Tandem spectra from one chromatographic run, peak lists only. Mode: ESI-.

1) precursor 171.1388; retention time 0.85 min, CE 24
171.1385 100
127.1121 30
89.0232 13
169.1230 12
127.0755 12
169.0869 11
125.0962 11
132.8822 10
59.0122 9
51.0167 7

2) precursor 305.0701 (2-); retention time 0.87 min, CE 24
128.0346 100
143.0454 85
272.0899 80
210.0874 32
179.0458 21
365.2050 18
321.0811 17
238.5307 17
99.8700 16
74.0234 15

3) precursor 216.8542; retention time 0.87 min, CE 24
59.0125 100
174.9921 57
216.8537 18
199.8509 12
116.9272 5
175.9949 4
92.0762 3
200.8514 3
215.0091 3
215.1659 2

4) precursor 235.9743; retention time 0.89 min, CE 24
59.0125 100
191.9835 8
235.9740 3
207.9522 3
208.9507 2
60.0160 2
209.9487 1
190.9865 1

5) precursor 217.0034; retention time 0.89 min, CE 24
59.0126 100
174.9921 58
217.0031 55
199.8511 14
116.9275 6
200.8513 6
215.1661 3
175.9958 2
212.2306 2
190.8645 2

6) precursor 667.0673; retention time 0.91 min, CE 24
232.9543 100
361.9980 83
224.9118 27
166.1069 27

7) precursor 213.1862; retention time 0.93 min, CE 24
213.1858 100
78.9578 57
168.9209 31
169.9182 12
180.8595 12
59.0125 11
211.1694 8
52.9669 5

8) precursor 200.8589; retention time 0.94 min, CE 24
59.0126 100
198.8935 41
199.1702 37
78.9578 33
155.9025 28
200.8595 15
180.8842 15
199.1338 10
157.0355 9
99.9246 6

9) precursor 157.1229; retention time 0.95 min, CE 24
157.1228 100
78.9578 54
96.9685 17
59.0125 12
115.9199 8
113.0961 8
116.9273 7
62.9630 4
99.9247 4
130.0405 4

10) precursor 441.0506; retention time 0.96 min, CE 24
96.9684 100
299.0834 26
78.9576 16
343.0731 13
255.0931 9
273.1040 7
300.0867 6
317.0931 4
92.0763 4
395.0598 3

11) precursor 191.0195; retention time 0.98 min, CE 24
111.0077 100
87.0075 32
191.0195 24
85.0283 22
78.9578 16
129.0184 11
112.0111 6
57.0333 4
173.0090 3
188.8659 3

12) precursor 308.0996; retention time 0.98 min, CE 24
87.0076 100
170.0453 12
143.0454 10
119.0343 5
128.0346 4
211.0014 4
88.0112 4
270.9821 4
220.9336 3
92.0737 3

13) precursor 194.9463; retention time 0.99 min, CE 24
96.9685 100
78.9578 13
176.9355 11
158.9248 3

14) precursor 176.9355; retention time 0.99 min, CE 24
78.9578 100
176.9355 47
158.9248 34
78.9177 1

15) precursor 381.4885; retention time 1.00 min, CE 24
140.9759 100
142.9721 46
87.9713 46
56.0162 27

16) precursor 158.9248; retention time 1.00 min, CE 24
158.9248 100
78.9578 39
116.9275 9
99.9247 9
96.9685 7
115.9197 5
157.1229 4
74.0235 3
114.9480 3
118.0500 3

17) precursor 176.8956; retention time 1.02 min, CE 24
78.9578 100
158.9247 35
78.9176 5

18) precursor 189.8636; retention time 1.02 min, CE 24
111.0077 100
78.9578 41
87.0075 33
189.8636 32
85.0282 20
129.0185 15
154.9148 5
173.0087 3
57.0334 3
174.0172 2

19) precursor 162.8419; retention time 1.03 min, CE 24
162.8418 100
99.0436 4
121.0508 3
106.0397 2
120.0556 2
57.0332 2
101.0231 2
128.8705 1
59.0123 1
100.9251 1

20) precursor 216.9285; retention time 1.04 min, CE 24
96.9684 100
78.9578 27
94.9239 24
198.9177 16
96.9210 10
156.9242 2
88.0391 2
154.9275 2
216.9291 1

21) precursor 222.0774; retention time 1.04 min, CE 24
59.0125 100
141.0161 98
180.0663 11
154.9276 8
222.0776 6
177.9677 5
174.9540 4
78.9575 4
94.9238 4
162.8427 3

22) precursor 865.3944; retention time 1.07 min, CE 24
92.9268 100
94.9239 55
314.8936 24
290.8486 22
116.9715 20
268.8009 20
141.0161 14
292.8461 14
208.8453 14
232.8896 13

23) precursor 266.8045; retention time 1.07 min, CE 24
102.9557 100
92.9268 96
116.9715 91
150.8859 31
127.0001 7
208.8451 7
92.0739 3
59.0125 3
141.0157 3
259.9380 2

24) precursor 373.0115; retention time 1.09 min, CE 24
127.0004 100
141.0161 73
59.0125 13
209.0043 5
142.0195 4
128.0038 3
223.0207 2

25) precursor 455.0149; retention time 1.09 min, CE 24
127.0004 100
141.0161 97
209.0044 14
59.0125 13
223.0203 8
291.0087 5
142.0196 4
128.0037 3
305.0224 1

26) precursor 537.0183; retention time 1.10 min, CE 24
141.0161 100
127.0004 81
209.0044 19
223.0201 16
291.0084 13
59.0125 8
305.0238 6
142.0195 4
128.0037 2
292.0113 1

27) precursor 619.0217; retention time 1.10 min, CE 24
141.0162 100
127.0004 67
223.0202 23
291.0085 22
209.0044 20
305.0240 14
59.0125 7
142.0194 4
373.0117 4
372.9297 2

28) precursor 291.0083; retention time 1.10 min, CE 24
127.0003 100
141.0161 45
59.0125 30
128.0037 4
142.0195 2

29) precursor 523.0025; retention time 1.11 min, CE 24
127.0004 100
141.0161 51
112.9846 21
209.0043 20
291.0084 11
194.9884 8
276.9919 8
59.0124 5
223.0200 5
128.0038 3

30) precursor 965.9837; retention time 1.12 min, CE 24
141.0162 100
305.0241 39
223.0201 36
127.0003 25
116.9716 23
291.0082 20
387.0291 18
280.9789 14
373.0101 14
362.9827 13

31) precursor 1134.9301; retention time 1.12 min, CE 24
141.0161 100
305.0240 53
387.0270 43
223.0200 32
362.9834 23
127.0005 20
116.9714 17
280.9802 15
469.0303 14
291.0081 12

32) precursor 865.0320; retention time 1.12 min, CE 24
141.0161 100
305.0240 62
291.0084 51
223.0201 46
127.0004 42
387.0271 29
373.0117 29
209.0043 24
455.0143 8
469.0299 6

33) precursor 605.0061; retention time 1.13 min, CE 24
127.0003 100
141.0161 64
209.0044 27
291.0085 23
112.9846 19
276.9924 14
223.0202 12
194.9885 8
305.0241 7
59.0124 6

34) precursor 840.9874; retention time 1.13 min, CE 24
116.9715 100
141.0162 75
280.9793 65
362.9828 45
266.9636 43
348.9668 36
305.0242 30
198.9753 30
127.0004 29
102.9557 23

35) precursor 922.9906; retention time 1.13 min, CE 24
141.0161 100
116.9715 68
280.9791 58
362.9826 52
305.0240 41
266.9637 34
348.9670 33
223.0204 32
127.0004 31
387.0272 29

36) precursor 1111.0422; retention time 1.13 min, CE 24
141.0161 100
305.0240 94
387.0274 63
373.0114 45
291.0085 45
223.0201 41
469.0305 30
127.0004 25
455.0149 22
209.0043 14

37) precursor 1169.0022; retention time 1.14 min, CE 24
141.0162 100
305.0240 58
387.0274 46
223.0204 32
362.9817 26
291.0088 21
127.0005 20
469.0325 20
280.9792 19
373.0113 17

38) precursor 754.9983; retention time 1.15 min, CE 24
141.0161 100
127.0004 91
291.0082 38
209.0043 34
276.9928 29
92.0750 21
305.0229 21
223.0207 20
328.9858 19
112.9845 19

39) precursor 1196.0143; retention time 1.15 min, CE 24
141.0161 100
305.0239 67
387.0269 44
223.0199 30
373.0119 26
291.0084 24
127.0004 22
469.0315 18
209.0046 13
455.0149 12

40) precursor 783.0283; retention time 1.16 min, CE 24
141.0161 100
127.0004 48
305.0239 46
291.0084 40
223.0202 35
209.0042 21
373.0117 18
387.0271 15
59.0124 5
142.0198 4

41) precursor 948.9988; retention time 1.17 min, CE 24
141.0162 100
305.0240 62
291.0084 49
127.0004 41
223.0202 37
373.0114 36
387.0271 33
209.0043 21
455.0142 11
469.0305 9

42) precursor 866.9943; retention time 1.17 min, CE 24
141.0161 100
305.0239 54
127.0003 49
291.0084 47
223.0201 38
373.0116 25
209.0043 25
387.0274 21
306.0280 10
142.0195 8

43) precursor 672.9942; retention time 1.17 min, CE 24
127.0004 100
141.0161 60
276.9927 33
291.0086 31
209.0044 30
112.9846 29
194.9881 21
328.9858 17
92.0740 13
223.0204 12

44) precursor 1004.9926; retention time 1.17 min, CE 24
141.0161 100
305.0240 65
280.9789 50
362.9826 49
116.9714 44
127.0003 41
387.0284 35
223.0208 34
348.9671 32
266.9643 31

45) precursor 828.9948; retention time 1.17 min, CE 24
141.0161 100
305.0241 49
223.0198 38
116.9715 17
387.0262 16
127.0002 16
118.9686 11
59.0126 11
348.9663 8
291.0078 7

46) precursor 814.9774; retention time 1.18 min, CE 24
141.0161 100
305.0239 46
223.0202 36
387.0266 16
127.0003 7
306.0280 7
142.0195 6
291.0092 6
59.0124 5
224.0239 4

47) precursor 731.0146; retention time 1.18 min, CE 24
141.0161 100
305.0241 40
223.0202 35
387.0260 9
386.9449 5
59.0124 5
142.0197 4
306.0272 4
468.9459 4
224.0238 2

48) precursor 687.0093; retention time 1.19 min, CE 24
127.0003 100
141.0161 72
291.0084 46
209.0044 38
223.0202 20
276.9927 19
305.0243 15
112.9846 12
373.0113 11
194.9886 10

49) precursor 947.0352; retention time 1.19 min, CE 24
141.0162 100
305.0240 83
291.0086 56
223.0201 51
387.0271 39
373.0113 37
127.0005 35
209.0043 22
536.9338 14
469.0267 11

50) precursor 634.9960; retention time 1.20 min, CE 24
141.0161 100
223.0201 24
305.0239 19
127.0003 16
59.0125 9
142.0197 9
291.0065 4
209.0042 4
386.9452 4
306.0278 3

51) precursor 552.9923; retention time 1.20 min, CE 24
141.0161 100
223.0201 17
127.0003 10
305.0243 8
142.0197 7
59.0124 6
209.0044 2
224.0229 2
291.0078 2
143.0208 1

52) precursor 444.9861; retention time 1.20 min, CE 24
116.9715 100
141.0161 17
198.9758 9
280.9784 5
127.0004 4
59.0125 3
92.0724 2
112.9851 2
129.0051 1
223.0213 1

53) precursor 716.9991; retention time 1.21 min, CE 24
141.0161 100
223.0202 34
305.0240 31
127.0004 20
142.0196 9
291.0081 9
209.0047 7
386.9454 7
387.0265 6
59.0125 6

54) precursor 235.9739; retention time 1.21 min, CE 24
59.0125 100
191.9837 8
207.9526 4
235.9742 3
154.9278 3
92.0760 3
60.0159 2
208.9491 2
192.9818 1
176.9594 1

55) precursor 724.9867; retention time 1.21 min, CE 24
314.9696 100
396.9726 79
328.9850 72
410.9875 65
246.9821 33
232.9666 25
127.0003 21
273.1996 17
645.6229 17
141.0168 16

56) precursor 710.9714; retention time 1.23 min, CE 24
314.9691 100
382.9557 48
386.9433 42
92.0774 36
92.0726 36
376.0865 35
396.9718 33
367.1797 32
462.5360 32
69.9912 27

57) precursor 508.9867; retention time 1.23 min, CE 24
141.0161 100
127.0004 86
112.9847 40
223.0202 18
194.9888 15
209.0047 15
276.9929 14
59.0124 13
342.8966 13
328.9860 10

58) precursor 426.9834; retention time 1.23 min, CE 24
141.0162 100
127.0004 58
112.9847 35
260.8925 18
59.0126 13
223.0208 10
194.9879 8
246.9826 7
342.8974 6
324.8849 5

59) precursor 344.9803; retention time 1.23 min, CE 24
141.0162 100
112.9846 50
127.0003 33
59.0125 18
260.8919 15
99.0050 4
142.0193 4
181.0094 4
178.9079 3
200.9555 2

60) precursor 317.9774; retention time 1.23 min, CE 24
59.0125 100
112.9846 59
127.0004 56
235.9740 54
141.0160 26
234.9763 24
191.9831 23
236.9730 14
236.9990 8
300.8392 6

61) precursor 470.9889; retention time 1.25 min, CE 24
141.0162 100
127.0006 17
223.0208 11
59.0125 9
142.0202 6
305.0233 3
291.0109 2
400.9784 2
57.9644 2
74.9296 2

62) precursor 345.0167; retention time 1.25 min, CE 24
141.0162 100
112.9845 34
127.0004 30
260.8929 19
59.0125 19
181.0094 5
99.0053 3
142.0195 3
331.9587 3
75.0036 2

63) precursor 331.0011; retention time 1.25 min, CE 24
127.0004 100
141.0159 47
59.0125 16
260.8917 16
112.9847 14
310.8692 6
246.9825 4
246.8944 4
305.3712 4
80.9529 4

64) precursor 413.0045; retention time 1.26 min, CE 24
127.0004 100
141.0162 59
246.9819 17
260.8921 14
59.0126 14
112.9846 11
232.9663 8
209.0042 7
150.1126 7

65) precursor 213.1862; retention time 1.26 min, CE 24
213.1860 100
78.9578 42
168.9203 34
169.9177 17
59.0124 16
92.0746 13
98.1358 6

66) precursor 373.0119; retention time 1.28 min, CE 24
127.0003 100
141.0162 68
59.0124 15
209.0038 5
142.0194 5
290.9261 5
357.3438 4
112.9853 3
221.1584 3
153.1419 3

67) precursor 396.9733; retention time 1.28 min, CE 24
232.9661 100
92.0740 64
246.9824 55
287.1153 44
103.9837 38
94.1080 38
52.9340 30

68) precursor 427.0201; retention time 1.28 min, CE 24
141.0158 100
112.9847 91
127.0005 57
260.8937 42
329.1259 37
324.8871 37
416.7657 35

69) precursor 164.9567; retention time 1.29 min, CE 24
96.9685 100
78.9578 18
162.8930 5
138.0556 1

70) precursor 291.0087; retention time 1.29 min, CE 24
127.0004 100
141.0163 44
59.0125 27
128.0038 5
246.9667 3
112.9152 3
92.0025 3
64.0711 3
51.0017 3

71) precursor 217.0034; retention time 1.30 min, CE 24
96.9685 100
59.0125 74
217.0029 45
174.9921 36
78.9578 30
198.9179 18
215.0100 4

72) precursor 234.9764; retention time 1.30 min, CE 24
59.0125 100
191.9835 8
207.9527 4
208.9517 2
234.9770 2
127.0010 2
190.9865 2
96.9685 1
175.9626 1
60.0159 1

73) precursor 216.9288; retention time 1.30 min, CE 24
96.9685 100
59.0125 72
174.9919 39
78.9578 25
198.9177 13
215.0107 3
190.0980 3
135.0438 2
181.1621 2

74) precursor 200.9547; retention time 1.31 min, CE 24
59.0125 100
78.9578 85
199.1704 27
157.0349 12
159.8933 12
200.9547 11
199.1333 11
158.8924 9
155.9018 7
116.9275 6

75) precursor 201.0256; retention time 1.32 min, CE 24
59.0126 100
78.9578 56
199.1708 26
201.0254 21
159.8935 15
158.8922 11
155.9022 8
199.1344 8
156.8936 6
157.0340 5

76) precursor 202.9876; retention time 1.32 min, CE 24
121.0286 100
59.0126 46
174.9921 17
202.9874 10
78.9578 9
160.8924 9
135.0443 8
122.0320 8
161.8935 7
159.8935 7

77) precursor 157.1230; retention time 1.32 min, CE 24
59.0125 100
157.1228 57
96.9684 24
115.9199 16
116.9279 12
78.9577 11
113.0962 8
100.9324 6
99.9246 6
89.0230 5

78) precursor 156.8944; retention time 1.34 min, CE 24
59.0126 100
156.8942 31
96.9684 18
113.9253 10
78.9578 8
89.0232 7
113.0964 7
130.0400 4
139.0763 4
75.0075 3

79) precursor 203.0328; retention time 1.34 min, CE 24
121.0286 100
59.0126 29
174.9922 14
135.0444 12
122.0317 9
160.8922 6
160.9763 5
159.8933 4
78.9578 4
161.8937 3

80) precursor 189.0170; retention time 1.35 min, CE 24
121.0285 100
122.0318 9
160.9764 8
156.8946 7
78.9577 6
59.0125 6
105.0448 6
159.0141 6
187.1326 3
124.8552 3

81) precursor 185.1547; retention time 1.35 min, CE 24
185.1545 100
78.9578 35
159.0148 23
141.0913 20
59.0125 18
57.0332 17
102.9555 17
140.8990 15
183.0050 14
139.1115 14

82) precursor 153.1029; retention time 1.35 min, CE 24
95.0603 100
81.0445 90
59.0124 85
96.9684 69
65.9972 58
153.1031 50
107.0491 46
66.0335 28
151.0513 28
109.0392 24

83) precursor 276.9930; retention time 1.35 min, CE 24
127.0007 100
112.9847 83
59.0126 21
220.9561 19
127.8544 17
59.9963 15
87.9908 14

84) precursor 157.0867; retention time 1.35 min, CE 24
59.0125 100
115.9197 41
157.0866 25
96.9684 15
100.9326 14
116.9277 13
113.9251 11
89.0230 9
78.9579 8
113.0960 7

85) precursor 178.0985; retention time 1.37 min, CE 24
96.9685 100
59.0126 20
78.9578 17
178.0986 7
120.0559 4
89.9244 3
92.9278 2
158.9250 2
90.9226 2
90.9321 2

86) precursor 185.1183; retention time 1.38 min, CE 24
185.1177 100
141.0913 23
59.0124 20
177.7980 18
101.0282 16

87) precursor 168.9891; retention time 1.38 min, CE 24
168.9889 100
78.9579 26
109.0397 8
125.0964 7
81.0446 5
81.0009 4
59.0125 4
63.0051 4
64.9427 4

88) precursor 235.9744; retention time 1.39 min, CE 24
59.0125 100
191.9837 8
207.9527 3
208.9510 2
235.9746 2
60.0159 2
209.9491 1
190.9862 1

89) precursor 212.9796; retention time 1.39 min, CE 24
168.9889 100
78.9579 89
168.9208 79
59.0125 46
169.9181 27
211.1703 22
180.8588 18
152.9145 15
169.1593 15
142.9259 15

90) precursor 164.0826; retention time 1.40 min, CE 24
96.9685 100
78.9578 19
118.9240 6
105.0449 5
164.0824 4
138.0553 4
117.9271 4
106.0402 4
90.9222 4
161.8937 3

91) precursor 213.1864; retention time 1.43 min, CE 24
213.1859 100
78.9577 45
180.8587 34
168.9204 25
59.0125 14
169.9184 11
182.8582 9
168.9893 7
57.9588 7
181.8576 6

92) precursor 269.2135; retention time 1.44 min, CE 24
269.2130 100
59.0125 69
186.9388 68
200.9548 42
267.2351 36
261.2766 17
205.2220 17
168.8621 16
100.9024 16
223.9241 16

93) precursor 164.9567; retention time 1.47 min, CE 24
96.9684 100
78.9579 17
162.8929 13
138.0554 8
118.9234 6
105.0448 6
121.0283 5
90.9224 5
106.0403 4
108.0442 3

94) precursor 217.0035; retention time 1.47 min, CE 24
59.0126 100
174.9923 51
217.0031 50
96.9686 31
78.9578 8
198.9180 4
215.0092 4
182.8587 3
60.0158 3
175.9955 3

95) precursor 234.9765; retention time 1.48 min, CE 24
59.0126 100
191.9837 8
207.9524 4
234.9753 2
208.9506 2
190.9867 2
175.9626 1

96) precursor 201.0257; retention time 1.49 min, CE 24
59.0126 100
199.1702 36
201.0254 26
159.8935 14
199.1343 12
78.9579 11
157.0352 10
116.9273 8
155.9023 4
52.0818 4

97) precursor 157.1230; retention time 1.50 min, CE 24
157.1227 100
59.0126 50
115.9196 26
96.9684 12
116.9273 9
78.9578 8
113.0960 8
113.9252 6
99.9245 6
100.9321 6

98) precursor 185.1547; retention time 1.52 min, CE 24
185.1544 100
59.0126 24
156.8942 10
137.9259 9
91.0222 9
86.8841 9
78.0926 9
82.8875 9

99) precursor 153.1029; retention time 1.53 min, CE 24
118.8988 100
120.8962 89
65.9971 89
95.0603 87
59.0124 71
81.0444 67
96.9684 61
151.0511 38
153.1023 34
78.9578 30

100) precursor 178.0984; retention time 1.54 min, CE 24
96.9684 100
59.0125 68
78.9578 24
178.0984 21
91.9198 9
89.9244 8
92.9277 8
120.0556 7
90.9322 7
158.9251 6

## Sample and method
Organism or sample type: Homo sapiens
Instrument: Thermo Q Exactive Orbitrap
Material: cultured cells
Strain: mobilized peripheral blood CD34+ cells
Sample: chromatography: Reversed phase; ACQUITY UPLC HSS T3 (150 x 2.1mm,1.8um); group: mPB-CD34+
Title: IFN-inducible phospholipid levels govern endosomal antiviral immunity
